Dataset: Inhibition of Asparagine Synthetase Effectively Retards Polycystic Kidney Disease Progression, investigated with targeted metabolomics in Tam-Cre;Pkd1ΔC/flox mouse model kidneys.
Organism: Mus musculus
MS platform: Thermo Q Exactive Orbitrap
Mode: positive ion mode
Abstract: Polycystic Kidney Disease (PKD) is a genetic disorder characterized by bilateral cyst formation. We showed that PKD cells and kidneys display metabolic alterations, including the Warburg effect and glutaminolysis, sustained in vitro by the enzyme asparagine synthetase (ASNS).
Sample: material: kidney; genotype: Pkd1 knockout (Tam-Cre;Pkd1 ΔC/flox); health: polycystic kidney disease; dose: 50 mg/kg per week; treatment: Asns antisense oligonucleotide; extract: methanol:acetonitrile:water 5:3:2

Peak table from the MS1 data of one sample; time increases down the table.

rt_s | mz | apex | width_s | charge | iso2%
120 | 178.991 | 7.5e4 | 12 | - | -
121 | 429.217 | 1.5e6 | 1 | 1 | -
121 | 732.554 | 1.1e6 | 14 | 1 | -
121 | 298.274 | 9.4e5 | 1 | 1 | -
121 | 459.488 | 6.5e5 | 1 | - | -
121 | 431.249 | 2.8e5 | 8 | 2 | -
121 | 280.263 | 2.1e5 | 1 | - | -
121 | 678.471 | 2.1e5 | 4 | - | -
121 | 719.569 | 1.7e5 | 7 | - | -
121 | 78.287 | 1.6e5 | 12 | - | -
121 | 84.510 | 1.6e5 | 6 | - | -
121 | 438.321 | 1.5e5 | 1 | - | -
121 | 737.579 | 1.1e5 | 2 | - | -
121 | 664.455 | 1.1e5 | 5 | - | -
121 | 763.510 | 1.0e5 | 6 | - | -
121 | 415.763 | 9.2e4 | 9 | - | -
121 | 526.314 | 8.8e4 | 7 | - | -
121 | 718.466 | 8.7e4 | 4 | - | -
121 | 258.170 | 7.8e4 | 1 | - | -
121 | 690.471 | 7.4e4 | 7 | - | -
121 | 423.289 | 5.9e5 | 1 | 1 | -
121 | 214.253 | 5.0e5 | 1 | - | -
121 | 78.175 | 3.9e5 | 13 | - | -
121 | 377.228 | 2.2e5 | 6 | - | -
121 | 112.520 | 1.8e5 | 3 | - | -
121 | 89.843 | 1.5e5 | 3 | - | -
121 | 729.591 | 1.2e5 | 10 | - | -
121 | 272.295 | 1.1e5 | 1 | - | -
121 | 442.748 | 1.1e5 | 8 | - | -
121 | 213.110 | 1.1e5 | 2 | - | -
121 | 410.226 | 1.1e5 | 9 | - | -
121 | 411.740 | 8.9e4 | 5 | - | -
121 | 227.201 | 7.9e4 | 4 | - | -
121 | 674.440 | 7.8e4 | 4 | - | -
121 | 352.291 | 5.6e5 | 14 | 2 | -
121 | 750.544 | 4.5e5 | 16 | - | -
121 | 414.321 | 3.8e5 | 1 | - | -
121 | 706.539 | 2.5e5 | 14 | 1 | -
121 | 546.283 | 2.0e5 | 5 | - | -
121 | 345.206 | 1.9e5 | 1 | - | -
121 | 89.731 | 1.8e5 | 15 | - | -
121 | 376.175 | 1.6e5 | 1 | - | -
121 | 244.137 | 1.4e5 | 2 | - | -
121 | 438.298 | 1.2e5 | 2 | - | -
121 | 745.558 | 1.1e5 | 16 | - | -
121 | 757.623 | 7.3e4 | 6 | - | -
121 | 197.154 | 6.7e4 | 12 | - | -
121 | 89.619 | 3.9e5 | 8 | - | -
121 | 430.748 | 3.9e5 | 8 | - | -
121 | 276.269 | 3.8e5 | 1 | - | -
121 | 258.206 | 2.4e5 | 2 | - | -
121 | 359.149 | 1.2e5 | 1 | - | -
121 | 498.356 | 9.6e4 | 1 | - | -
121 | 270.206 | 7.6e4 | 1 | - | -
121 | 809.653 | 7.4e4 | 11 | - | -
121 | 852.552 | 6.6e4 | 6 | - | -
122 | 240.232 | 4.3e5 | 2 | - | -
122 | 394.295 | 3.4e5 | 1 | - | -
122 | 365.277 | 2.4e5 | 1 | - | -
122 | 812.672 | 2.3e5 | 14 | - | -
122 | 87.401 | 1.0e5 | 6 | - | -
122 | 271.227 | 9.5e4 | 11 | - | -
122 | 243.159 | 8.7e4 | 2 | - | -
122 | 83.060 | 1.5e6 | 1 | - | -
122 | 370.295 | 1.3e6 | 1 | 1 | -
122 | 214.180 | 4.6e5 | 2 | - | -
122 | 288.641 | 2.0e5 | 2 | - | -
122 | 466.329 | 1.8e5 | 2 | - | -
122 | 759.637 | 1.6e5 | 14 | - | -
122 | 583.255 | 1.5e5 | 1 | - | -
122 | 227.164 | 1.5e5 | 2 | - | -
122 | 717.526 | 1.1e5 | 12 | - | -
122 | 99.081 | 9.0e4 | 5 | - | -
122 | 318.300 | 5.8e5 | 1 | 1 | 41
122 | 124.087 | 5.0e5 | 1 | - | -
122 | 317.196 | 2.1e5 | 2 | - | -
122 | 228.269 | 1.9e5 | 2 | - | -
122 | 608.392 | 1.6e5 | 4 | 1 | -
122 | 125.096 | 1.3e5 | 2 | - | -
122 | 339.178 | 1.0e5 | 1 | - | -
123 | 295.227 | 1.2e6 | 2 | 1 | -
123 | 299.110 | 1.0e6 | 1 | 1 | -
123 | 353.230 | 6.4e5 | 2 | 1 | -
123 | 313.237 | 5.5e5 | 2 | 1 | -
123 | 440.337 | 5.4e5 | 1 | 1 | 22
123 | 157.050 | 1.4e5 | 1 | - | -
123 | 397.724 | 1.1e5 | 6 | - | -
123 | 621.304 | 6.9e4 | 3 | - | -
123 | 421.265 | 6.7e4 | 3 | - | -
123 | 302.305 | 9.7e5 | 1 | 1 | -
123 | 650.439 | 6.7e5 | 3 | 1 | -
123 | 277.128 | 6.4e5 | 2 | 1 | -
123 | 785.653 | 2.3e5 | 14 | - | -
123 | 427.267 | 2.2e5 | 1 | - | -
123 | 387.274 | 2.1e5 | 1 | - | -
123 | 213.600 | 1.7e5 | 2 | - | -
123 | 203.091 | 1.6e5 | 1 | - | -
123 | 297.242 | 1.2e5 | 9 | - | -
123 | 396.311 | 1.2e6 | 1 | 1 | -
123 | 405.285 | 4.6e5 | 1 | 1 | -
